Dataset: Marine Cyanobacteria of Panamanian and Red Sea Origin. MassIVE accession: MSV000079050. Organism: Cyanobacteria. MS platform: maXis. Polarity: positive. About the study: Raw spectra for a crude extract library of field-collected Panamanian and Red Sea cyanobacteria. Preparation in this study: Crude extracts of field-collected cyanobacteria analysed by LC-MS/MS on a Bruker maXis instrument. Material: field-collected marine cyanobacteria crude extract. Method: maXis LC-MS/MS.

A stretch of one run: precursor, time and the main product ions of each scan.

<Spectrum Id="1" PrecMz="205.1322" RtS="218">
<x>131.1095 143.0781 156.0909 178.1203 179.1267 186.1142 194.0961 196.1273 205.1312</x>
<intensity>5.71 5.25 5.71 65.92 7.00 5.25 5.80 4.42 100.00</intensity>
</Spectrum>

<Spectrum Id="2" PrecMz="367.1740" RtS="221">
<x>55.9357 97.8628 100.0748 127.9812 143.0710 145.0212 156.1378 157.1415 173.1107 183.1488 184.1529 185.1132 205.1275 214.0663 331.1947 365.1719 365.1808 367.1725</x>
<intensity>4.97 5.13 6.04 5.13 4.97 5.46 50.68 7.86 3.31 100.00 13.00 3.97 6.54 5.55 4.55 5.46 4.39 7.86</intensity>
</Spectrum>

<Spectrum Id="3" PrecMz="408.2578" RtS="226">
<x>70.0539 97.0094 105.0647 109.0598 109.1037 129.0698 133.0974 134.0943 143.0687 144.0791 145.0164 151.0779 152.0548 161.0975 175.0599 203.0894 206.1321 220.1224 358.2143 358.2810 362.1916 372.2353 373.2371 390.2476 391.2490 392.2397 406.2466 408.2572</x>
<intensity>7.87 7.20 10.67 8.80 9.06 7.20 8.26 10.80 9.06 8.00 7.60 8.00 10.00 12.81 8.00 8.67 13.06 6.93 11.07 8.40 8.14 37.60 16.14 100.00 31.59 9.33 10.00 31.20</intensity>
</Spectrum>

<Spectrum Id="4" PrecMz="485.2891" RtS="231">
<x>135.1114 209.1397 214.1644 225.1684 227.1409 319.2416 337.2581 412.2852 413.2754 423.6696 430.2946 431.2952 448.3077 449.3099 466.3158 467.3206 470.2852 483.2568 485.2879</x>
<intensity>29.08 26.03 25.51 22.96 21.42 27.05 56.64 100.00 33.67 25.00 97.46 61.23 32.15 24.49 76.03 21.94 31.13 57.67 64.79</intensity>
</Spectrum>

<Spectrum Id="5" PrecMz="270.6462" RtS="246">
<x>60.0886 115.0742 175.1474 176.0470 176.1024 180.1025 201.1101 206.1173 213.1190 213.1621 225.1080 244.1266 253.1354 253.1811 262.1441</x>
<intensity>41.46 45.39 38.16 43.43 40.14 32.23 40.80 32.23 28.30 51.32 44.73 25.66 100.00 43.43 92.09</intensity>
</Spectrum>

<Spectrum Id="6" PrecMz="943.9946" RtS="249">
<x>318.2120 319.2428 337.2494 338.2600 412.2847 413.2856 430.2950 431.3001 432.2984 448.3052 449.3100 466.2473 466.3177 467.3192 477.2038 480.2143 481.2381 483.3419 484.3427 488.2964 489.2965 504.2576 715.2733 931.6243 931.7134 932.6221 933.6294 943.9916</x>
<intensity>3.52 5.10 21.39 11.77 100.00 24.99 63.09 14.93 4.67 17.74 8.61 3.73 37.77 9.91 3.38 4.09 4.02 24.69 5.89 13.13 5.89 6.46 4.24 50.54 6.25 18.31 5.31 6.25</intensity>
</Spectrum>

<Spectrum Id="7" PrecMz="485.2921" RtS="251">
<x>158.0822 199.1459 209.1317 211.1461 213.1674 227.1412 227.1768 241.1935 295.2340 296.2465 318.2064 319.2414 320.2475 337.2519 338.2563 412.2836 413.2804 414.2824 430.2944 431.2972 448.3051 449.3079 466.3156 467.3170 470.2858 471.2877 476.2839 485.2886</x>
<intensity>14.50 7.87 16.15 7.46 8.16 15.21 9.10 7.98 7.57 8.11 8.51 30.00 7.81 45.46 23.61 100.00 27.78 7.34 53.91 25.54 30.47 14.56 87.21 25.54 13.39 7.51 15.62 69.63</intensity>
</Spectrum>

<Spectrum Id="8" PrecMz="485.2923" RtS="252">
<x>158.0842 187.1456 199.1506 209.1322 211.1488 227.1396 227.1778 237.1744 243.1729 319.2426 320.2453 337.2512 338.2563 412.2843 413.2662 414.2927 430.2937 431.2983 448.3036 449.3121 466.3159 467.3144 468.3261 470.2830 471.2875 476.7801 483.7639 485.2880</x>
<intensity>24.96 11.82 10.84 12.48 22.66 18.23 13.62 10.51 12.15 36.13 14.78 54.49 21.02 61.72 42.70 17.41 80.13 22.66 32.84 21.68 100.00 31.20 13.79 55.52 14.94 12.98 11.00 68.95</intensity>
</Spectrum>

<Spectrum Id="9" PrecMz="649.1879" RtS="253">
<x>244.0694 265.1426 298.1815 299.1855 454.2601 460.1405 474.1450 487.1427 488.2965 502.1921 504.2664 517.1410 518.1517 529.1867 531.1500 540.4642 575.1599 585.1735 586.1865 587.1864 588.1905 591.1694 604.1871 605.1758 631.1692 632.1714 647.1690 649.1842</x>
<intensity>5.34 3.67 6.30 6.62 6.54 3.75 3.75 4.71 4.15 4.07 4.23 22.49 11.72 5.50 5.66 5.34 5.02 6.06 4.07 3.99 4.94 4.54 6.62 3.59 5.82 3.67 13.48 100.00</intensity>
</Spectrum>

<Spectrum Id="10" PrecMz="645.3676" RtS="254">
<x>134.1017 140.0682 278.1616 283.1836 298.1812 313.1219 382.1833 473.1477 474.2580 486.1157 504.2667 517.1417 518.1550 530.1558 531.1523 532.1494 545.1860 575.1238 575.1952 590.1742 591.1649 602.1858 604.1888 605.1862 631.1628 645.3702</x>
<intensity>20.80 28.32 25.22 17.70 34.96 25.22 25.22 19.47 30.98 19.91 32.74 100.00 50.00 19.03 26.10 18.58 17.26 18.58 19.47 51.32 34.08 22.12 24.34 25.22 22.57 27.88</intensity>
</Spectrum>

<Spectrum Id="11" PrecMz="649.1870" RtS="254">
<x>168.1063 182.0963 219.0652 234.1272 270.1828 298.1812 377.9380 392.0126 473.1411 474.1561 517.1408 517.2200 518.1405 530.1438 531.1516 536.6844 546.1384 587.1785 588.1832 589.3098 590.1674 591.1786 599.2049 603.1771 613.1785 632.1727 647.1648 649.1850</x>
<intensity>5.55 5.46 5.46 5.83 6.57 5.83 5.36 5.46 7.21 7.50 19.06 6.66 8.33 6.11 8.23 5.73 5.64 7.12 6.20 5.36 13.78 10.82 5.92 7.86 6.48 8.79 15.64 100.00</intensity>
</Spectrum>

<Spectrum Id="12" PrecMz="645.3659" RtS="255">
<x>134.0967 147.1180 162.0961 187.0624 221.1432 298.1760 299.1837 309.0950 471.1924 473.1355 486.1558 517.1378 517.2111 530.1724 531.1700 540.1992 544.1691 546.1803 585.1693 586.2144 587.1846 590.1680 591.4796 603.1632 605.1883 631.1700 632.1765 645.3622</x>
<intensity>37.67 27.54 28.03 31.40 20.78 100.00 26.10 32.86 30.91 19.32 37.21 54.59 24.16 27.05 19.32 20.29 24.16 28.98 19.32 29.47 30.91 38.65 29.96 34.79 19.32 34.30 32.37 18.84</intensity>
</Spectrum>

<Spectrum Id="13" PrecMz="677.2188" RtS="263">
<x>437.1884 445.1204 473.1506 517.1403 518.1485 519.1526 558.1788 559.1825 561.2043 586.1656 587.1975 589.1586 591.1847 601.1539 602.1716 603.2007 604.1961 614.2637 646.1392 649.1995 650.1861 659.2006 674.4110 675.2023 675.2581 675.4365 677.2151</x>
<intensity>4.34 4.45 6.90 15.23 11.46 5.00 4.23 4.23 4.67 4.67 5.56 6.23 4.90 7.79 6.12 5.34 5.45 6.56 7.56 9.68 4.67 5.78 6.34 9.12 7.01 7.12 100.00</intensity>
</Spectrum>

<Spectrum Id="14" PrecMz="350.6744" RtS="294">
<x>121.0634 134.0942 150.0627 164.1052 189.0878 193.0490 206.0877 228.0612 246.0901 265.1654 268.0914 273.1231 277.1841 320.1894 327.1014 328.1608 329.1552 344.1649 345.1156 350.6720</x>
<intensity>28.83 9.28 6.26 5.57 5.47 3.81 5.08 4.10 6.45 6.26 5.96 5.57 5.87 5.77 8.31 8.60 5.96 3.81 8.01 100.00</intensity>
</Spectrum>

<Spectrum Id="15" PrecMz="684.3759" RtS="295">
<x>134.0909 194.0879 216.0993 251.1253 286.1204 316.1632 317.1667 318.1696 320.1631 337.2014 347.2100 348.1900 350.6727 351.1739 363.1999 371.1789 383.1872 387.2025 388.2065 397.1848 409.2083 437.1881 448.2533 523.2971 550.2081 681.8810 682.8660 684.3732</x>
<intensity>1.61 1.24 1.26 2.04 1.14 10.14 1.92 1.45 3.86 1.51 1.47 1.55 1.96 2.06 1.77 1.45 1.22 4.29 1.20 2.78 1.33 1.18 1.41 1.49 1.14 1.47 1.57 100.00</intensity>
</Spectrum>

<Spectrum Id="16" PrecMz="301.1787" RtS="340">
<x>121.0993 131.0801 155.0516 171.1160 183.1213 195.1116 205.1290 229.0522 258.2483 261.0711 279.0807 282.2755 283.2040 297.1084 299.1689 301.1774</x>
<intensity>4.77 5.66 6.56 6.26 5.46 5.66 5.66 5.86 5.76 4.17 3.78 8.34 9.23 7.45 5.66 100.00</intensity>
</Spectrum>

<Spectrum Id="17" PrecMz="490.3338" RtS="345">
<x>186.0899 189.1272 225.0925 281.1542 337.2155 338.2165 346.7109 347.2102 401.1599 419.1873 480.1276 488.5882</x>
<intensity>7.46 7.98 10.04 5.02 100.00 37.06 7.08 6.69 5.53 5.79 7.72 7.59</intensity>
</Spectrum>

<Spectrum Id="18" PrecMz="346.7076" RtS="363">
<x>168.8240 169.1032 203.0697 293.6836 314.1595 345.1961 346.7058</x>
<intensity>6.23 6.67 6.88 6.99 4.92 4.81 100.00</intensity>
</Spectrum>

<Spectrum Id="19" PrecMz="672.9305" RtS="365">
<x>254.1292 345.6908 346.1880 346.7097 347.2110 449.0700 450.7912 456.3249 669.4209 670.4334 671.4092 672.9219</x>
<intensity>56.88 52.29 59.62 100.00 54.15 57.81 54.15 57.81 78.91 70.65 43.12 60.55</intensity>
</Spectrum>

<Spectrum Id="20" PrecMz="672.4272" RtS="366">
<x>152.0721 225.1233 345.7125 669.4075 670.2501 670.4296 672.4244</x>
<intensity>45.80 39.99 32.25 100.00 32.91 62.60 25.81</intensity>
</Spectrum>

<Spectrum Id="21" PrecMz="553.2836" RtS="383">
<x>216.1227 233.9178 280.9416 288.9246 309.9662 407.2253 421.2336 435.2404 451.2291 465.2242 467.2301 479.2566 482.1385 494.2618 509.2643 525.2357 525.2975 527.4995 527.9948 528.9955 537.0048 538.4827 553.2794</x>
<intensity>7.16 6.29 7.05 6.29 6.18 7.27 10.09 4.56 6.62 15.94 4.23 7.48 6.62 6.62 4.99 5.97 4.99 7.27 5.21 5.31 9.11 6.18 100.00</intensity>
</Spectrum>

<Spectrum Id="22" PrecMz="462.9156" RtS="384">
<x>124.9718 132.9754 133.0973 134.9722 147.1154 175.1093 176.1160 183.9991 185.0062 185.9949 187.9831 221.9716 255.9492 256.9509 257.9477 258.9442 259.9433 260.9434 274.9814 283.1682 284.1765 339.2323 340.2361 341.2429 347.2067 426.9438 460.9157 462.9124</x>
<intensity>5.67 13.64 6.74 12.41 4.68 7.66 6.51 21.23 6.90 6.44 5.67 8.73 7.28 5.59 20.31 4.68 9.81 5.52 6.90 100.00 8.35 98.24 26.44 5.29 4.75 6.97 23.52 46.22</intensity>
</Spectrum>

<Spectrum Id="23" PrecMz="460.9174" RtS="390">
<x>105.0688 121.0988 122.9750 132.9734 134.9685 147.1179 149.0260 175.1118 183.9988 184.9974 185.9930 219.9747 220.9739 221.9760 255.9508 256.9536 257.9486 258.9518 259.9430 272.9751 274.9752 283.1685 284.1718 339.2316 340.2339 341.2339 458.9167 460.9138</x>
<intensity>5.43 6.35 10.39 20.19 6.95 11.85 7.01 9.92 32.15 6.42 9.80 7.81 4.83 4.90 35.60 7.81 33.69 7.54 6.68 5.36 5.82 95.75 23.43 100.00 33.96 5.89 16.15 45.41</intensity>
</Spectrum>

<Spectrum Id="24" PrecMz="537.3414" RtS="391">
<x>498.5161 501.4423 507.5038 534.3956 535.3076 537.3380</x>
<intensity>9.28 8.30 13.50 5.48 6.47 100.00</intensity>
</Spectrum>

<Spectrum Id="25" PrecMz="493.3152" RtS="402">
<x>134.9702 185.0361 259.1109 422.2282 493.3145</x>
<intensity>6.38 7.60 4.59 4.59 100.00</intensity>
</Spectrum>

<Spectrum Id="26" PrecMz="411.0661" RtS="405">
<x>113.0111 115.0307 115.0541 117.0686 118.0685 122.9776 124.9738 125.0149 140.0513 141.0564 145.0634 153.0448 154.0506 155.0424 156.0482 181.0415 183.0350 189.0248 190.0228 191.0204 193.0243 217.0168 252.9944 254.0021 254.9908 256.9914 409.0656 411.0638</x>
<intensity>11.40 22.79 25.34 68.90 11.78 14.98 28.30 14.21 59.03 12.04 18.95 79.64 11.14 25.61 10.50 47.75 24.19 43.29 16.00 26.76 10.50 12.93 84.23 10.24 98.49 26.51 69.38 100.00</intensity>
</Spectrum>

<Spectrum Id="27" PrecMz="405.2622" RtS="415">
<x>115.0281 115.0508 117.0703 122.9750 127.0288 140.0509 148.9911 153.0447 158.9746 181.0398 187.0706 189.0222 217.0188 252.9934 263.1245 276.1288 373.0846 381.1987 403.2614 405.2603</x>
<intensity>4.48 2.40 7.97 7.97 2.03 5.94 2.24 11.46 1.98 8.96 2.08 9.07 3.13 38.50 2.35 3.28 2.45 2.19 2.19 100.00</intensity>
</Spectrum>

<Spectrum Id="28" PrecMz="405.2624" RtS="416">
<x>102.9946 113.0143 115.0545 117.0700 122.9772 124.0210 125.0264 140.0508 142.0585 145.0638 148.9101 150.0301 153.0458 160.9914 171.0584 178.0690 181.0400 189.0232 217.0193 221.0830 252.9941 292.1213 293.1346 403.2886 405.2606</x>
<intensity>3.18 2.54 4.39 9.34 6.80 3.57 3.83 4.52 2.80 4.04 2.45 2.37 13.60 1.76 1.98 2.75 9.34 8.44 3.66 2.32 33.30 2.67 4.39 1.64 100.00</intensity>
</Spectrum>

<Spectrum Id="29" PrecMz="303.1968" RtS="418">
<x>188.0701 196.0975 202.0954 208.1020 209.1087 213.0897 216.1110 217.1249 222.0956 222.1181 223.1243 224.1314 230.1129 237.1196 239.1154 246.1257 251.1227 252.1261 253.1332 254.1418 258.1230 259.1267 261.1398 267.1313 274.1361 276.1338 283.1435 303.1932</x>
<intensity>7.93 12.70 19.58 8.86 8.07 8.60 11.90 10.71 8.33 8.86 20.10 9.26 17.99 44.19 12.04 70.12 7.93 8.47 42.72 11.24 19.04 13.62 12.96 100.00 10.98 18.38 30.42 13.76</intensity>
</Spectrum>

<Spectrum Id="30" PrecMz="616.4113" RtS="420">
<x>108.0899 142.0784 157.1053 166.0778 183.1120 195.1133 211.1518 397.2273 405.0223 422.2393 467.2440 467.2975 480.2582 496.2660 497.9608 537.2718 539.2633 540.2638 541.2666 568.2994 569.2919 570.3044 576.2267 581.4000 600.4127 612.2903 613.2897 614.2935</x>
<intensity>5.60 5.87 7.06 6.05 5.51 5.96 7.24 5.41 5.87 6.42 14.22 6.24 6.42 5.51 5.41 5.87 6.05 20.46 11.83 6.15 18.44 8.81 5.78 8.53 5.96 15.05 100.00 26.71</intensity>
</Spectrum>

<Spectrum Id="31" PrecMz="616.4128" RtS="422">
<x>142.0785 157.0840 201.7624 257.9717 312.0321 313.2065 424.3068 465.2215 467.2407 468.2330 481.2547 487.3011 495.2734 539.2541 540.2664 541.2662 546.0502 568.2902 569.3058 570.3040 581.3962 581.5577 582.3884 598.3951 612.2935 613.2925 613.3707 614.2952</x>
<intensity>8.17 11.49 10.39 8.17 8.73 8.45 9.14 9.00 12.33 10.53 9.14 8.73 8.31 9.56 39.18 10.66 8.73 12.61 25.63 8.31 11.91 7.89 7.62 10.25 21.19 100.00 7.76 16.48</intensity>
</Spectrum>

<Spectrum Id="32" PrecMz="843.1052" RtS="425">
<x>263.1207 285.1033 286.1115 287.1002 395.0730 396.0697 397.0695 398.0689 399.0684 400.0730 431.0502 432.0514 433.0440 434.0472 435.0442 436.0445 437.0406 437.2906</x>
<intensity>16.76 19.68 10.64 10.64 36.84 10.11 41.36 32.71 11.83 5.45 80.57 14.23 100.00 13.70 34.84 9.17 6.65 5.05</intensity>
</Spectrum>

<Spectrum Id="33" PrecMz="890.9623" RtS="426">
<x>263.1292 395.0710 396.0786 397.0696 399.0556 430.9802 431.0485 432.0514 433.0460 434.0527 434.0656 435.0432 436.0550 437.0489 486.8884 837.1998</x>
<intensity>5.33 13.13 6.94 27.64 6.94 5.58 100.00 16.60 23.43 5.08 6.57 29.37 8.92 5.82 9.05 6.07</intensity>
</Spectrum>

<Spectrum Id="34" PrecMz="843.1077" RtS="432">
<x>263.1194 285.1030 286.1066 287.0974 326.6921 395.0732 396.0740 397.0711 398.0729 399.0612 428.9283 431.0480 432.0517 433.0443 433.1689 434.0455 434.2557 435.0447 436.0493 437.0354 663.3914</x>
<intensity>8.55 20.34 4.86 5.13 6.21 38.09 5.49 24.76 12.78 8.37 5.13 100.00 19.53 86.57 5.58 15.58 3.78 35.91 9.81 12.24 4.86</intensity>
</Spectrum>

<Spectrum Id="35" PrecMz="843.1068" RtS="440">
<x>140.0529 263.1175 264.1266 285.0998 309.2242 321.0739 323.0963 361.0116 379.2195 395.0724 396.0766 397.0675 398.0692 399.0675 400.0737 431.0500 431.2198 432.0526 433.0471 434.0499 435.0431 436.0428 437.0350 540.4366</x>
<intensity>3.32 9.79 5.26 23.06 3.16 6.31 4.61 4.61 3.23 48.88 14.89 65.04 6.56 15.45 3.80 89.31 3.80 24.27 100.00 29.79 37.55 8.58 3.56 5.10</intensity>
</Spectrum>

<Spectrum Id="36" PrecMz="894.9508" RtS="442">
<x>263.1232 285.1003 286.1117 321.0844 395.0698 396.0731 397.0673 398.0715 399.0665 410.9393 424.9345 431.0479 432.0499 433.0452 434.0427 435.0410 436.0562 437.0250 547.1151</x>
<intensity>9.19 21.24 7.12 4.71 41.46 10.79 29.74 15.73 10.57 5.17 5.40 65.09 20.56 100.00 9.53 37.65 6.54 5.05 6.66</intensity>
</Spectrum>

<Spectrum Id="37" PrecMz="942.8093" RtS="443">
<x>219.9733 221.9734 246.1059 255.9473 315.0054 350.9905 352.9877 388.9645 408.9436 410.9452 411.9307 412.9357 444.9229 446.9232 447.0645 447.9218 448.9159 450.9121 480.8983 481.8994 482.8985 482.9516 483.8994 484.8948 485.8973 486.8914 487.8961 488.8869</x>
<intensity>13.43 6.46 4.99 8.22 10.57 6.46 8.36 8.44 24.35 48.85 5.87 16.72 31.10 23.11 4.62 9.25 19.15 4.84 52.69 13.06 100.00 5.94 25.46 83.98 12.55 23.25 7.19 4.84</intensity>
</Spectrum>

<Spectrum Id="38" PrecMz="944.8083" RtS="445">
<x>183.9973 257.9484 315.0121 317.0113 350.9878 388.9618 408.9460 409.9500 410.9433 411.9425 412.9393 413.9459 414.9410 444.9260 446.9200 447.9229 448.9162 449.9215 450.9141 480.9010 481.8983 482.8966 483.9007 484.8938 485.8985 486.8890 487.8955 488.8881</x>
<intensity>4.79 4.54 4.00 4.75 6.52 3.96 11.68 4.25 21.92 5.74 10.69 3.51 4.17 6.90 28.49 6.44 22.75 5.94 6.65 43.60 5.00 100.00 20.73 83.35 17.80 37.94 3.72 4.00</intensity>
</Spectrum>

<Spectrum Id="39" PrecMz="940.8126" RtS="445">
<x>183.9986 220.9769 255.9480 257.9491 352.9808 386.9679 388.9595 408.9453 410.9458 411.9398 412.9383 432.8418 444.9250 446.9219 447.9253 448.9193 450.9195 480.8991 481.9039 482.8160 482.8970 483.9046 484.8932 485.8996 486.8896 558.0595 901.2707 936.8904</x>
<intensity>4.03 2.98 7.01 3.12 4.13 3.55 5.52 26.83 24.57 8.25 10.94 2.93 16.80 25.34 7.82 12.90 4.13 59.57 10.75 3.93 100.00 10.65 56.69 6.81 15.11 3.12 2.73 3.07</intensity>
</Spectrum>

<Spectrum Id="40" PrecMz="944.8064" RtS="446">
<x>184.0257 237.0063 257.9459 259.9482 315.0098 317.0110 352.9873 390.9503 408.9481 409.9482 410.9421 411.9474 412.9389 414.9347 444.9228 446.9206 447.9201 448.9186 450.9033 480.8979 481.9034 482.8978 483.6543 483.8997 484.8928 485.9001 486.8924 488.8892</x>
<intensity>6.70 9.52 8.11 10.92 12.76 9.30 8.97 8.22 25.42 6.38 46.17 8.11 15.78 13.84 14.81 21.95 6.92 15.36 6.49 45.41 9.73 89.21 7.03 26.59 100.00 17.52 36.77 11.03</intensity>
</Spectrum>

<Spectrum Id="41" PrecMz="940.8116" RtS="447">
<x>183.9933 212.1155 219.9689 255.9471 386.9681 399.7407 408.9446 409.9518 410.9473 411.9418 412.9385 444.9203 445.9263 446.9179 447.9179 448.9204 450.9156 468.0076 480.9016 481.9059 482.8997 483.9016 484.8915 485.8960 486.8958 488.8848 608.1815</x>
<intensity>19.34 9.17 8.74 5.73 6.88 8.74 21.92 6.88 30.66 10.46 6.59 31.23 7.45 33.67 6.16 24.50 5.44 9.03 72.22 21.48 100.00 23.07 38.11 10.03 16.04 10.03 8.88</intensity>
</Spectrum>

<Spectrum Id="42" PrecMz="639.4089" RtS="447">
<x>165.0926 203.1830 206.0192 283.9565 315.1855 351.1791 375.1940 429.6533 455.7748 508.7367 511.8055 522.1876 554.1828 554.3042 556.1847 564.7034 577.2014 639.4067</x>
<intensity>4.98 4.42 4.07 4.14 3.72 4.00 6.87 4.63 4.00 4.77 3.86 4.07 3.37 4.63 5.26 4.14 4.07 100.00</intensity>
</Spectrum>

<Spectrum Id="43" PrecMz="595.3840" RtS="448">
<x>111.0378 149.1407 265.1136 276.1520 301.1407 317.2115 424.9297 469.2199 509.2665 581.4405 593.3481 593.8763 595.3787</x>
<intensity>4.22 5.95 5.76 6.81 4.61 3.74 6.34 4.03 10.75 5.47 6.62 7.20 100.00</intensity>
</Spectrum>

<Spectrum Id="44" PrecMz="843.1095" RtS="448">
<x>244.1503 263.1247 285.1026 286.1041 312.9356 321.0755 385.2201 395.0701 396.0739 397.0681 398.0719 399.0655 400.0639 431.0481 432.0531 433.0452 434.0515 435.0418 436.0521 437.0434 465.1936</x>
<intensity>6.66 5.26 26.73 11.49 7.20 8.59 5.26 41.58 8.27 32.76 7.62 4.94 6.02 64.55 28.78 100.00 30.93 37.38 7.62 8.27 6.45</intensity>
</Spectrum>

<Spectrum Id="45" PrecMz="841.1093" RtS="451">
<x>263.1195 264.1271 285.1032 395.0713 396.0707 397.0702 398.0667 399.0631 431.0492 432.0515 433.0464 434.0485 435.0434 436.0479 437.0370</x>
<intensity>7.60 2.31 19.53 43.51 5.94 26.37 5.22 4.02 100.00 17.13 86.43 16.00 27.81 6.07 2.70</intensity>
</Spectrum>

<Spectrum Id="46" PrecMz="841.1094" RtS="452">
<x>263.1215 285.1032 286.1056 395.0712 396.0732 397.0698 398.0715 399.0656 431.0492 432.0514 433.0459 434.0491 435.0437 436.0473</x>
<intensity>6.67 22.91 3.05 30.15 10.13 22.34 4.76 3.88 100.00 22.20 90.28 18.10 21.72 4.78</intensity>
</Spectrum>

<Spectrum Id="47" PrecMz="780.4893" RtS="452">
<x>338.2670 369.1514 369.2342 370.1744 373.1889 374.2275 375.2485 431.0376 462.3250 483.2663 493.2481 778.4805 780.4856</x>
<intensity>2.94 3.73 3.53 2.89 2.14 2.34 5.52 2.04 6.12 2.19 3.53 2.69 100.00</intensity>
</Spectrum>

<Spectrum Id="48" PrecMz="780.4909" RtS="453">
<x>365.1873 370.1680 373.2341 375.2510 376.2498 483.2668 493.2399 494.2507 498.0951 642.1071 646.7418 776.4846 780.4865</x>
<intensity>3.29 2.60 2.20 6.93 4.39 2.99 2.75 4.44 3.14 3.49 2.84 2.10 100.00</intensity>
</Spectrum>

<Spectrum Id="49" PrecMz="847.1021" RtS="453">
<x>76.9684 196.1440 263.1236 285.1031 286.1064 287.0915 287.1140 321.0849 361.0934 395.0716 396.0746 397.0696 398.0714 399.0666 400.0632 401.0613 431.0483 432.0509 433.0454 434.0473 435.0427 436.0447 437.0383 439.0452 845.0996</x>
<intensity>2.02 2.15 6.61 16.69 9.19 2.11 2.21 3.07 2.45 12.33 10.05 26.27 15.27 10.21 3.60 3.31 15.97 14.73 100.00 33.11 69.19 22.63 18.74 2.48 2.94</intensity>
</Spectrum>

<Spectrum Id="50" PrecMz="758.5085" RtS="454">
<x>86.0301 100.1116 130.0922 139.1089 171.1386 172.1359 266.2138 270.2472 271.1615 271.2520 291.1721 292.1731 298.2379 299.2395 300.2480 348.1933 349.2292 431.0608 482.1219 486.0312 629.4276 629.4935 630.4321 631.4356</x>
<intensity>7.30 15.59 7.06 17.46 39.11 9.66 13.61 11.51 7.18 7.30 11.63 6.68 100.00 42.58 10.39 7.92 9.28 11.63 7.55 5.20 46.41 8.91 16.21 6.19</intensity>
</Spectrum>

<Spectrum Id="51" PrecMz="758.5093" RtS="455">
<x>100.1113 111.1224 134.0967 139.1123 171.1385 291.1701 292.1784 298.2383 299.2390 349.1900 394.2846 431.0432 433.0536 629.4268 630.4258 711.1926</x>
<intensity>11.98 6.60 13.44 20.72 22.73 12.66 4.37 100.00 26.88 4.25 6.49 11.65 4.59 41.99 28.32 4.37</intensity>
</Spectrum>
